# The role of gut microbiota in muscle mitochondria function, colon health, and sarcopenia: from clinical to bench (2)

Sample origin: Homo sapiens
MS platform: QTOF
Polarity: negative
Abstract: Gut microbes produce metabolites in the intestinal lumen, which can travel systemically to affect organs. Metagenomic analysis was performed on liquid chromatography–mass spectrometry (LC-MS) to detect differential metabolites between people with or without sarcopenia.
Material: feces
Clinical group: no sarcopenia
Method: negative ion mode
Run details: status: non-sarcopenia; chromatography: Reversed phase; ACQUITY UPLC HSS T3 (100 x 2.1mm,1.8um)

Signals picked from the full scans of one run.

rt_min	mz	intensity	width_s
2.64	124.891	3.0e2	4
2.65	295.082	1.0e3	4
2.66	244.029	1.1e3	3
2.66	192.065	5.1e2	2
2.67	435.129	1.1e3	4
2.67	192.958	7.4e2	18
2.67	109.030	6.7e2	3
2.67	267.091	5.4e2	3
2.67	223.844	4.3e2	11
2.67	498.126	3.3e2	2
2.67	435.093	2.7e2	2
2.68	453.139	9.3e2	3
2.68	437.108	5.5e2	3
2.68	167.071	7.6e2	3
2.68	222.952	4.6e2	19
2.68	184.885	3.8e2	6
2.69	319.925	6.2e2	2
2.70	458.261	8.0e2	3
2.70	317.928	6.0e2	2
2.70	293.150	4.1e2	2
2.70	198.907	2.7e2	6
2.70	955.967	2.6e2	6
2.71	259.072	4.8e2	5
2.71	59.015	4.2e2	71
2.71	384.934	3.6e2	5
2.71	983.990	2.7e2	9
2.72	145.051	1.2e3	3
2.72	169.077	8.4e2	4
2.72	215.084	4.6e2	3
2.72	210.900	2.9e2	3
2.72	209.949	5.6e2	32
2.72	357.214	5.0e2	3
2.72	316.093	3.7e2	2
2.72	185.082	3.3e2	4
2.73	421.113	1.3e3	4
2.73	289.071	8.0e2	3
2.73	279.050	5.7e2	3
2.73	101.061	5.1e2	2
2.73	220.846	3.5e2	9
2.75	276.098	6.8e2	2
2.75	365.134	6.2e2	3
2.75	145.862	4.6e2	26
2.75	290.071	3.6e2	2
2.76	225.076	9.1e2	3
2.76	94.031	5.2e2	3
2.76	203.092	5.0e2	6
2.76	223.842	4.9e2	5
2.76	124.891	2.8e2	10
2.77	393.118	3.4e2	4
2.78	123.045	3.7e2	6
2.78	214.880	3.3e2	10
2.79	201.113	6.3e2	3
2.79	363.108	4.2e2	3
2.79	1012.505	3.5e2	3
2.80	168.887	1.0e3	36
2.80	423.129	7.9e2	5
2.80	137.025	4.0e2	5
2.80	130.943	3.2e2	13
2.80	330.203	3.0e2	2
2.81	194.046	1.3e3	3
2.81	165.020	6.6e2	12
2.81	239.056	3.0e2	2
2.82	343.198	6.5e2	4
2.82	243.898	4.1e2	5
2.82	311.077	3.6e2	9
2.82	145.051	1.1e3	3
2.82	291.051	8.5e2	3
2.82	316.187	6.0e2	7
2.82	247.062	4.9e2	4
2.82	197.903	4.2e2	14
2.82	210.901	2.9e2	4
2.83	486.256	7.1e2	4
2.83	101.061	4.7e2	2
2.85	138.056	1.4e3	3
2.85	170.884	5.4e2	28
2.85	223.846	4.6e2	3
2.85	224.057	4.2e2	3
2.86	245.094	8.0e2	3
2.86	300.192	6.0e2	5
2.86	203.833	2.9e2	3
2.86	97.960	2.9e2	3
2.87	358.197	8.3e2	4
2.87	263.094	3.8e2	2
2.87	113.061	3.7e2	2
2.87	357.061	3.6e2	5
2.87	214.880	3.5e2	4
2.87	291.988	3.3e2	6
2.87	285.089	1.4e3	3
2.87	286.176	5.5e2	4
2.87	355.045	5.0e2	10
2.87	220.846	3.0e2	6
2.88	225.928	6.4e2	20
2.88	223.843	4.8e2	4
2.88	195.933	4.2e2	20
2.89	229.063	4.8e2	3
2.89	671.335	4.1e2	3
2.89	158.847	3.2e2	10
2.90	201.835	5.3e2	34
2.90	145.862	2.9e2	6
2.90	983.991	2.6e2	3
